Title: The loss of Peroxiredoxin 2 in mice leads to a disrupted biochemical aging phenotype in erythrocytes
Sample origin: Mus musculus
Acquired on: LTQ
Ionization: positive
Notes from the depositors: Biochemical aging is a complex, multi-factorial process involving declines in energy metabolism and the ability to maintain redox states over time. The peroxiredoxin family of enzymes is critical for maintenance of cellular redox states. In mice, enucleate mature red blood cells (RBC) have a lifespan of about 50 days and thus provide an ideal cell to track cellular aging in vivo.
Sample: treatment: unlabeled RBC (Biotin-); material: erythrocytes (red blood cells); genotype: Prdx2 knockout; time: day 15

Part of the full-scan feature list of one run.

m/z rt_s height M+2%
394.4 3 1.4e4 -
164.9 32 5.0e4 -
166.1 32 4.8e4 -
234.1 32 4.3e4 -
139.0 32 4.1e4 -
149.0 32 3.3e4 -
179.0 32 2.2e4 -
106.1 32 1.6e4 -
134.1 32 1.3e4 -
166.9 33 5.8e4 -
120.1 33 1.7e4 -
136.3 33 2.4e4 -
164.1 33 2.3e4 -
138.1 33 2.3e4 -
299.2 34 1.5e4 -
456.7 35 1.4e4 -
289.0 35 1.1e4 -
173.1 35 3.4e4 -
237.0 35 1.8e4 -
304.9 35 1.7e4 -
372.8 35 1.4e4 -
388.8 35 1.1e4 -
298.2 36 5.1e4 -
255.1 36 2.1e4 -
141.1 36 1.4e4 -
464.7 36 1.2e4 -
221.0 36 1.1e4 -
378.8 36 3.2e4 -
154.1 36 1.4e4 -
427.6 36 1.2e4 -
479.9 36 9.2e3 -
276.0 36 2.8e4 -
245.1 36 1.7e4 -
918.3 36 1.7e4 -
239.1 36 1.4e4 -
229.1 36 1.4e4 -
698.5 37 5.8e4 -
480.6 37 3.3e4 -
564.6 37 3.2e4 -
580.0 37 2.8e4 -
815.5 37 2.4e4 -
446.7 37 2.1e4 -
417.3 37 2.0e4 -
362.8 37 1.8e4 -
783.5 37 1.2e4 -
615.6 37 9.3e3 -
732.4 37 4.8e4 -
934.3 37 1.8e4 -
881.7 37 1.5e4 -
796.3 37 1.3e4 -
807.5 37 1.3e4 -
462.7 38 4.8e4 -
898.3 38 3.4e4 -
766.5 38 2.9e4 -
868.4 38 1.6e4 -
818.4 38 1.6e4 -
722.4 38 1.4e4 -
636.6 38 1.3e4 -
672.6 38 1.3e4 -
915.8 38 1.2e4 -
637.9 38 1.2e4 -
839.5 38 9.9e3 -
975.4 38 9.1e3 -
546.6 38 7.0e4 30
580.6 38 6.6e4 -
444.6 38 6.5e4 -
762.4 38 5.8e4 -
798.5 38 5.6e4 -
376.6 38 5.5e4 -
412.7 38 5.5e4 -
458.6 38 5.0e4 -
211.1 38 4.9e4 -
614.6 38 4.8e4 -
882.3 38 4.7e4 -
866.5 38 4.2e4 -
697.7 38 4.0e4 -
530.6 38 3.6e4 -
682.5 38 3.5e4 -
884.5 38 3.0e4 -
177.1 38 3.0e4 -
544.6 38 2.9e4 -
780.4 38 2.6e4 -
950.3 38 2.6e4 -
155.0 38 2.5e4 -
778.3 38 2.5e4 -
784.5 38 2.2e4 -
654.6 38 2.0e4 -
598.9 38 2.0e4 -
756.5 38 1.9e4 -
704.4 38 1.9e4 -
671.8 38 1.8e4 -
914.3 38 1.8e4 -
655.6 38 1.8e4 -
666.5 38 1.7e4 -
582.6 38 1.6e4 -
916.5 38 1.6e4 -
670.6 38 1.6e4 -
656.7 38 1.4e4 -
560.6 38 1.2e4 -
700.4 38 1.2e4 -
822.6 38 1.2e4 -
864.4 38 1.2e4 -
571.5 38 1.1e4 -
774.5 38 1.1e4 -
875.3 38 1.1e4 -
802.4 38 1.0e4 -
874.4 38 1.0e4 -
528.6 38 6.3e4 -
428.7 38 6.2e4 25
748.4 38 5.8e4 -
610.5 38 5.5e4 -
782.4 38 5.5e4 -
295.0 38 5.4e4 -
696.4 38 5.4e4 -
716.5 38 5.3e4 26
648.5 38 5.1e4 -
832.3 38 4.9e4 -
816.5 38 4.7e4 -
612.5 38 4.3e4 -
830.3 38 4.3e4 -
694.3 38 4.2e4 -
764.4 38 4.0e4 -
800.4 38 4.0e4 -
460.6 38 3.9e4 -
628.4 38 3.2e4 -
848.3 38 3.1e4 -
850.5 38 3.0e4 -
857.5 38 2.9e4 23
846.3 38 2.8e4 -
620.2 38 2.8e4 -
598.6 38 2.6e4 -
433.3 38 2.6e4 -
750.4 38 2.4e4 -
891.5 38 2.3e4 -
966.3 38 2.2e4 -
645.8 38 2.2e4 -
514.6 38 2.0e4 -
932.3 38 1.9e4 -
689.4 38 1.8e4 -
570.4 38 1.8e4 -
616.6 38 1.8e4 -
621.7 38 1.8e4 -
739.6 38 1.7e4 -
688.5 38 1.6e4 -
604.4 38 1.6e4 -
788.6 38 1.5e4 -
740.5 38 1.5e4 -
707.6 38 1.5e4 -
840.6 38 1.5e4 -
626.7 38 1.4e4 -
865.5 38 1.4e4 -
852.6 38 1.4e4 -
968.4 38 1.4e4 -
734.5 38 1.2e4 -
686.4 38 1.2e4 -
671.2 38 1.2e4 -
640.6 38 1.2e4 -
622.6 38 1.2e4 -
684.6 38 1.1e4 -
586.4 38 1.1e4 -
587.5 38 1.1e4 -
721.4 38 1.0e4 -
952.3 38 1.0e4 -
710.1 38 9.5e3 -
720.4 38 9.3e3 -
705.6 39 3.0e4 -
623.4 39 2.2e4 -
852.2 39 2.2e4 -
296.9 39 1.8e4 -
432.5 39 1.7e4 -
701.7 39 1.7e4 -
639.1 39 1.7e4 -
667.6 39 1.6e4 -
683.6 39 1.4e4 -
607.7 39 1.4e4 -
584.6 39 1.3e4 -
539.6 39 1.3e4 -
690.8 39 1.3e4 -
364.9 39 1.3e4 -
657.7 39 1.2e4 -
605.5 39 1.2e4 -
553.1 39 1.2e4 -
687.4 39 1.2e4 -
537.5 39 1.2e4 -
588.9 39 1.2e4 -
643.7 39 1.2e4 -
566.5 39 1.2e4 -
265.0 39 1.1e4 -
301.1 39 1.1e4 -
601.6 39 1.1e4 -
880.7 39 1.0e4 -
435.8 39 9.9e3 -
786.4 39 9.6e3 -
543.8 39 9.6e3 -
569.6 39 9.3e3 -
922.5 39 9.3e3 -
399.1 39 7.1e4 -
246.2 39 6.1e4 -
156.1 39 5.8e4 -
166.1 39 5.1e4 -
144.1 39 3.7e4 -
219.1 39 3.7e4 -
128.1 39 3.5e4 -
161.1 39 2.7e4 -
182.0 39 2.3e4 -
194.1 39 2.2e4 -
178.1 39 1.8e4 -
372.1 39 1.4e4 -
346.0 39 1.4e4 -
300.0 39 1.2e4 -
361.9 39 1.2e4 -
257.0 39 1.2e4 -
351.1 39 1.1e4 -
618.6 39 1.1e4 -
500.7 39 1.0e4 -
538.7 39 9.8e3 -
238.1 39 9.0e3 -
521.9 39 9.0e3 -
231.0 39 4.6e4 -
172.1 39 3.5e4 -
142.2 39 2.7e4 -
272.1 39 2.7e4 -
174.0 39 2.3e4 -
241.0 39 1.1e4 -
215.1 40 3.0e4 -
231.9 40 2.8e4 -
263.1 40 2.8e4 -
459.7 40 1.7e4 -
484.7 40 1.2e4 -
336.1 40 9.6e3 -
312.9 40 6.6e4 -
225.1 40 6.6e4 -
321.0 40 5.4e4 -
396.1 40 5.4e4 -
224.0 40 5.3e4 -
228.1 40 5.0e4 -
309.1 40 4.5e4 -
216.1 40 3.4e4 -
307.0 40 3.2e4 -
308.0 40 3.1e4 -
383.0 40 2.4e4 -
570.7 40 2.2e4 -
251.1 40 2.0e4 -
371.0 40 1.7e4 -
160.2 40 1.6e4 -
325.3 40 1.4e4 -
525.8 40 1.2e4 -
306.2 40 1.2e4 -
333.2 40 1.1e4 -
197.1 41 4.0e4 -
391.0 41 2.8e4 -
341.1 41 1.6e4 -
334.9 41 1.6e4 -
267.1 41 1.5e4 -
388.7 41 1.2e4 -
471.8 41 5.5e4 -
130.3 41 3.5e4 -
273.0 41 1.8e4 -
391.8 41 1.6e4 -
193.1 41 4.7e4 -
355.1 41 4.3e4 -
101.2 41 1.5e4 -
248.1 42 6.1e4 -
114.2 42 3.3e4 -
121.1 42 4.8e4 -
247.2 42 1.2e4 -
345.9 43 2.3e4 -
200.3 43 1.9e4 -
305.1 43 1.0e4 -
270.2 43 9.2e3 -
159.1 43 4.7e4 -
257.1 43 9.7e3 -
279.0 43 5.4e4 -
113.1 43 1.8e4 -
158.3 43 1.4e4 -
283.1 43 1.3e4 -
138.1 44 6.4e4 -
323.1 44 2.7e4 -
471.0 44 9.0e3 -
454.9 45 3.6e4 -
191.1 45 1.1e4 -
454.2 45 9.4e3 -
379.2 45 1.0e4 -
347.2 45 9.8e3 -
310.0 45 5.1e4 -
255.1 46 1.2e4 -
244.1 46 2.4e4 -
272.1 46 2.1e4 -
214.1 46 1.1e4 -
369.3 47 4.2e4 -
344.9 47 2.1e4 -
190.1 47 1.7e4 -
263.1 47 9.5e3 -
184.1 47 3.1e4 -
144.1 48 4.6e4 -
252.1 48 1.1e4 -
268.1 48 2.6e4 -
296.1 48 1.0e4 -
306.1 49 1.8e4 -
246.1 50 4.6e4 -
324.3 50 3.9e4 -
175.1 50 3.5e4 -
222.1 50 1.5e4 -
335.0 50 5.7e4 -
430.9 50 3.4e4 11
269.0 50 3.1e4 -
308.9 51 5.8e4 -
292.0 51 2.5e4 -
394.4 51 2.0e4 -
330.0 51 1.9e4 -
308.2 51 1.2e4 -
314.1 51 1.3e4 -
198.1 53 4.4e4 -
301.1 53 1.1e4 -
336.1 53 2.2e4 -
278.1 54 4.8e4 -
245.1 54 2.4e4 -
248.1 55 3.5e4 -
233.2 55 1.0e4 -
411.3 55 9.7e3 -
249.1 56 2.5e4 -
136.1 56 2.0e4 -
141.1 56 1.7e4 -
277.1 57 1.6e4 -
244.1 58 7.1e4 -
231.1 58 2.8e4 -
486.9 58 1.6e4 8
216.2 58 1.1e4 -
194.1 58 9.0e3 -
162.1 60 3.4e4 -
234.0 60 2.4e4 -
218.1 60 2.0e4 -
240.1 60 9.9e3 -
274.1 60 9.0e3 -
484.3 60 5.5e4 9
133.1 60 3.6e4 -
256.1 60 2.3e4 -
224.1 60 1.4e4 -
217.1 61 2.6e4 -
130.1 62 4.2e4 -
409.1 62 1.3e4 -
407.2 63 2.8e4 -
526.9 64 4.5e4 9
180.1 64 2.0e4 -
484.2 65 1.9e4 -
195.9 65 1.4e4 -
357.0 65 1.1e4 -
164.0 65 1.4e4 -
563.8 65 1.3e4 -
230.0 65 3.5e4 -
192.1 65 1.4e4 -
208.0 65 1.1e4 -
158.2 66 2.0e4 -
276.0 66 1.0e4 -
226.1 66 3.2e4 -
247.1 67 2.8e4 -
221.9 67 2.3e4 -
490.9 67 1.9e4 -
370.2 67 1.6e4 -
235.1 67 9.6e3 -
246.5 67 9.2e3 -
279.9 67 2.4e4 -
321.8 67 2.0e4 -
108.1 67 1.9e4 -
212.2 67 1.8e4 -
257.0 67 1.1e4 -
228.2 67 1.1e4 -
254.0 67 9.7e3 -
109.1 67 9.3e3 -
213.0 68 2.9e4 -
259.1 68 1.8e4 -
243.1 68 1.2e4 -
336.8 68 1.0e4 -
358.1 68 9.2e3 -
175.1 68 2.6e4 -
579.7 68 2.4e4 -
340.1 68 1.7e4 -
287.0 68 9.6e3 -
301.5 68 1.7e4 -
252.1 68 1.4e4 -
191.0 68 1.3e4 -
290.1 69 1.5e4 -
229.2 69 4.6e4 -
369.2 69 1.0e4 -
251.1 70 6.0e4 -
977.7 70 3.0e4 -
112.1 70 9.7e3 -
654.6 70 1.5e4 -
443.7 70 6.2e4 6
655.9 70 5.9e4 -
259.0 70 5.0e4 -
292.2 70 3.7e4 11
183.0 70 2.8e4 -
288.9 71 2.7e4 -
273.1 71 2.1e4 -
412.1 71 1.1e4 -
484.8 71 9.3e3 -
330.0 72 1.8e4 -
215.0 72 1.5e4 -
428.0 73 4.0e4 -
